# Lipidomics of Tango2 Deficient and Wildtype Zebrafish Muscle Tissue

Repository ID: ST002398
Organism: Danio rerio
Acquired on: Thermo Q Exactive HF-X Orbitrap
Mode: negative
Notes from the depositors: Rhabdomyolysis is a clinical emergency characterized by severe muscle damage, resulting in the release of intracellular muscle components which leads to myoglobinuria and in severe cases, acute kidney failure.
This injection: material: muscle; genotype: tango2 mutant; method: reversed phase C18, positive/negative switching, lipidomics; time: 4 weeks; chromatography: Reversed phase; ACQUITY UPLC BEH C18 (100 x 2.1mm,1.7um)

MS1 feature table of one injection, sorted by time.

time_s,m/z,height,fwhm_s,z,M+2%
1003,561.051,3.4e5,21,-,-
1003,838.558,3.0e5,27,-,-
1003,1427.994,2.7e5,21,1,-
1004,863.505,1.3e6,16,-,-
1004,305.002,2.8e5,17,-,-
1006,1445.949,3.0e5,39,-,-
1006,361.009,2.8e5,15,-,-
1008,793.067,2.6e5,12,-,-
1010,1622.295,6.6e5,15,1,62
1010,872.927,4.4e5,35,-,-
1011,735.584,7.1e5,43,-,-
1011,541.027,2.7e5,13,-,-
1012,218.859,1.1e6,47,-,-
1012,913.973,4.7e5,7,1,-
1014,871.925,5.8e5,33,-,-
1014,907.193,3.6e5,31,-,-
1014,266.986,3.0e5,65,-,-
1015,297.869,5.6e5,152,-,-
1015,218.852,4.9e5,28,-,-
1015,558.039,3.4e5,17,-,-
1015,1456.023,2.8e5,12,-,-
1015,589.028,2.8e5,12,-,-
1015,249.978,2.6e5,8,-,-
1018,927.989,5.1e5,11,-,-
1018,886.942,3.4e5,23,-,-
1020,554.841,3.9e5,64,-,-
1020,320.996,3.6e5,29,-,-
1020,395.011,3.5e5,16,-,-
1020,264.990,2.7e5,32,-,-
1022,1365.980,3.6e5,45,-,-
1023,746.615,5.9e5,131,-,-
1023,301.675,3.8e5,8,-,-
1023,540.037,3.8e5,53,-,-
1024,311.169,5.9e5,39,-,-
1024,861.597,4.2e5,17,-,-
1027,706.490,4.2e5,119,-,-
1027,488.187,3.0e5,19,-,-
1028,325.184,6.6e5,106,-,-
1028,309.174,3.9e5,126,-,-
1030,266.151,4.3e5,61,-,-
1031,729.618,9.4e5,84,-,-
1031,1008.263,2.9e5,16,-,-
1032,790.544,5.1e5,13,-,-
1032,540.789,3.7e5,37,-,-
1034,1027.869,5.6e5,48,-,-
1034,339.200,4.2e5,139,-,-
1034,907.193,3.9e5,13,-,-
1034,365.003,3.0e5,45,-,-
1034,762.600,3.0e5,48,-,-
1035,862.629,1.5e6,21,1,-
1035,733.517,4.4e5,148,-,-
1035,743.469,3.9e5,36,-,-
1035,332.997,3.1e5,24,-,-
1035,792.472,3.0e5,84,-,-
1036,730.621,5.5e5,41,-,-
1036,540.037,3.0e5,7,-,-
1038,724.503,4.7e5,38,-,-
1038,861.627,3.9e5,20,-,-
1038,702.516,3.7e5,25,-,-
1038,1075.076,3.7e5,11,-,-
1038,1474.988,3.5e5,15,-,-
1039,745.611,1.1e6,116,-,-
1039,293.179,8.5e5,74,-,-
1039,301.674,5.5e5,33,-,-
1040,324.990,2.9e5,52,-,-
1040,249.978,2.7e5,24,-,-
1042,721.483,9.9e5,169,-,-
1043,862.580,1.0e6,21,-,-
1043,697.482,5.4e5,85,-,-
1043,319.817,4.7e5,13,-,-
1043,558.039,2.8e5,25,-,-
1043,353.003,2.6e5,5,-,-
1044,299.866,5.4e5,68,-,-
1044,610.038,2.8e5,15,-,-
1046,913.973,4.8e5,19,1,-
1046,719.589,3.0e5,15,-,-
1046,381.015,2.9e5,11,-,-
1047,793.066,3.5e5,33,-,-
1048,750.515,3.4e5,19,-,-
1048,227.795,3.3e5,43,-,-
1050,218.856,8.4e5,38,-,-
1050,862.515,3.2e5,18,-,-
1050,889.070,3.0e5,14,-,-
1053,263.889,4.4e5,103,-,-
1053,473.283,3.0e5,23,-,-
1054,494.106,4.9e5,49,-,-
1054,235.926,3.3e5,21,-,-
1054,867.085,2.6e5,19,-,-
1055,539.031,3.5e5,54,-,-
1057,723.499,8.5e5,157,-,-
1057,699.499,5.0e5,39,-,-
1057,492.109,4.2e5,103,-,-
1057,599.049,3.2e5,46,-,-
1057,412.852,3.0e5,39,-,-
1057,519.025,2.6e5,19,-,-
1058,863.557,1.0e6,11,-,-
1058,218.865,4.2e5,35,-,-
1058,202.939,3.5e5,29,-,-
1058,249.978,3.1e5,20,-,-
1058,665.215,2.9e5,8,-,-
